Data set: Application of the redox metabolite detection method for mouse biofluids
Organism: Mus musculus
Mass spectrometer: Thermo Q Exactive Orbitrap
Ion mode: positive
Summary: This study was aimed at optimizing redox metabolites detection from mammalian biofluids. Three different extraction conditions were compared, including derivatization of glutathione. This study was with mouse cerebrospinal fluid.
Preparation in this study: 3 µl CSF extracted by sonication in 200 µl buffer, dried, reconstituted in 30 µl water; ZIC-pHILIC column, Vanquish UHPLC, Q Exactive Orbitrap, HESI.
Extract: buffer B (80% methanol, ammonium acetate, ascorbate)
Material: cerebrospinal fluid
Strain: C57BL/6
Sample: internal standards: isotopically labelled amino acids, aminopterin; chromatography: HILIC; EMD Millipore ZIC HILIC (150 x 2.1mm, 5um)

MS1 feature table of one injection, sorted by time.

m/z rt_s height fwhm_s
126.055 732 3.3e4 53
431.384 732 2.9e4 9
236.998 732 2.5e4 11
138.055 732 2.4e4 18
118.068 732 2.4e4 11
708.488 732 2.3e4 9
170.129 732 2.1e4 9
217.950 732 2.1e4 18
180.102 732 1.9e4 9
261.946 732 1.8e4 15
158.165 732 1.8e4 9
359.079 734 4.3e4 13
115.112 734 3.1e4 55
237.169 734 3.1e4 13
206.067 734 2.9e4 37
239.102 734 2.8e4 22
130.933 734 2.5e4 13
457.158 734 2.3e4 31
193.122 734 2.2e4 9
220.177 734 2.0e4 13
493.408 734 2.0e4 9
239.128 734 1.8e4 13
91.054 734 1.6e4 9
434.140 736 7.4e4 18
202.068 736 7.3e4 7
205.155 736 4.7e4 24
375.223 736 3.9e4 13
218.150 736 3.3e4 13
250.051 736 2.4e4 20
111.055 736 2.4e4 9
143.118 736 2.3e4 20
223.063 736 2.2e4 9
159.157 736 2.1e4 9
250.038 736 1.9e4 9
375.937 736 1.8e4 11
155.154 736 1.8e4 9
100.039 736 1.6e4 9
254.175 738 2.3e4 9
417.238 738 2.1e4 13
186.185 741 3.0e4 42
208.191 741 2.6e4 9
277.179 741 2.0e4 18
400.305 741 1.9e4 9
125.038 743 5.8e4 289
137.984 743 3.7e4 233
212.164 743 2.9e4 13
261.121 743 2.7e4 48
127.075 743 2.7e4 9
124.112 743 2.2e4 18
280.162 743 2.0e4 22
236.897 745 3.6e4 111
758.219 745 3.3e4 50
472.340 745 2.9e4 13
180.044 745 2.7e4 15
120.044 745 2.5e4 9
143.048 745 2.3e4 15
274.944 745 2.2e4 22
332.005 745 2.2e4 11
229.199 745 2.1e4 13
361.365 745 2.1e4 9
194.154 745 2.0e4 11
304.899 745 1.9e4 18
164.930 747 5.7e4 96
98.984 747 4.6e4 26
166.097 747 3.9e4 44
158.118 747 3.5e4 44
305.268 747 3.4e4 31
493.350 747 3.3e4 33
116.107 747 3.0e4 70
140.959 747 2.9e4 11
170.129 747 2.5e4 15
380.336 747 2.5e4 15
170.117 747 2.5e4 22
115.075 747 2.4e4 33
140.126 747 2.3e4 18
254.175 747 2.3e4 9
131.118 747 2.1e4 15
186.912 749 2.8e4 15
232.169 749 2.8e4 22
148.060 749 2.2e4 13
124.041 751 4.9e4 20
168.138 751 2.7e4 28
127.087 754 2.8e4 9
520.435 754 2.5e4 35
122.006 756 6.4e4 357
74.094 756 4.0e4 68
166.064 756 3.6e4 57
156.102 756 2.6e4 13
125.096 756 2.5e4 24
126.055 756 2.4e4 22
197.017 756 2.4e4 11
113.071 756 2.1e4 9
156.150 756 1.8e4 9
169.097 758 3.0e4 28
242.914 758 2.6e4 18
154.086 758 2.4e4 61
185.117 758 2.4e4 39
439.220 758 2.4e4 9
268.190 758 2.3e4 9
139.087 758 2.3e4 18
220.182 758 2.2e4 24
194.154 758 2.1e4 9
124.112 758 1.9e4 11
143.118 758 1.9e4 15
172.097 760 3.6e4 120
312.167 760 3.4e4 33
460.269 760 3.1e4 55
222.112 760 2.9e4 99
117.102 760 2.7e4 37
317.149 760 2.7e4 11
212.164 760 2.6e4 11
431.384 760 2.6e4 11
111.055 760 2.4e4 11
364.136 760 2.4e4 24
218.895 760 2.2e4 13
122.060 760 2.1e4 9
229.235 760 2.0e4 11
250.037 762 8.0e4 20
138.091 762 2.9e4 44
186.912 762 2.8e4 15
170.117 762 2.7e4 13
292.908 762 2.6e4 31
322.910 762 2.6e4 22
759.220 762 2.0e4 24
140.126 762 2.0e4 9
573.491 762 1.8e4 11
153.127 762 1.7e4 13
164.128 765 9.3e4 37
203.955 765 4.0e4 273
226.159 765 3.6e4 74
168.123 765 3.0e4 66
122.096 765 2.8e4 53
262.143 765 2.5e4 9
188.129 765 2.2e4 18
400.305 765 1.9e4 9
179.064 767 3.3e4 59
178.035 767 2.9e4 53
253.179 767 2.9e4 15
162.099 767 2.7e4 35
448.349 767 2.1e4 9
143.081 767 2.0e4 15
120.972 769 6.4e4 303
150.027 769 3.2e4 316
472.339 769 3.0e4 18
287.221 769 2.6e4 35
186.185 769 2.5e4 11
138.055 769 2.4e4 15
185.092 769 2.2e4 24
614.482 769 2.0e4 15
219.983 769 1.9e4 11
132.077 771 1.0e5 13
116.071 771 9.0e4 24
202.068 771 6.2e4 20
198.112 771 4.3e4 94
444.331 771 4.1e4 48
221.110 771 3.8e4 66
220.919 771 3.8e4 128
101.060 771 3.7e4 39
357.282 771 3.3e4 61
493.349 771 3.2e4 42
351.937 771 3.1e4 28
212.164 771 3.0e4 15
148.060 771 2.9e4 11
512.415 771 2.8e4 22
570.456 771 2.7e4 53
289.273 771 2.1e4 9
457.157 771 2.0e4 18
156.149 771 1.9e4 9
226.097 771 1.9e4 13
185.165 771 1.8e4 18
115.087 773 4.0e4 20
308.885 773 3.4e4 61
197.017 773 3.2e4 15
181.122 773 2.3e4 9
304.936 773 1.8e4 13
133.097 776 6.7e4 22
199.108 776 2.8e4 15
305.268 776 2.7e4 24
166.046 776 2.6e4 18
332.999 776 2.5e4 44
107.070 776 2.4e4 46
252.123 776 2.4e4 22
98.984 778 4.6e4 24
232.169 778 3.6e4 31
332.005 778 2.2e4 15
361.365 778 2.1e4 11
118.068 778 1.7e4 20
166.097 780 2.7e4 9
280.104 780 2.5e4 20
297.057 780 2.2e4 15
236.112 780 2.0e4 15
229.199 780 1.8e4 18
464.143 780 1.7e4 9
208.191 782 2.6e4 37
120.044 782 2.3e4 11
588.446 782 1.8e4 13
100.039 782 1.8e4 13
131.086 782 1.6e4 11
274.944 784 2.7e4 24
173.154 784 2.6e4 44
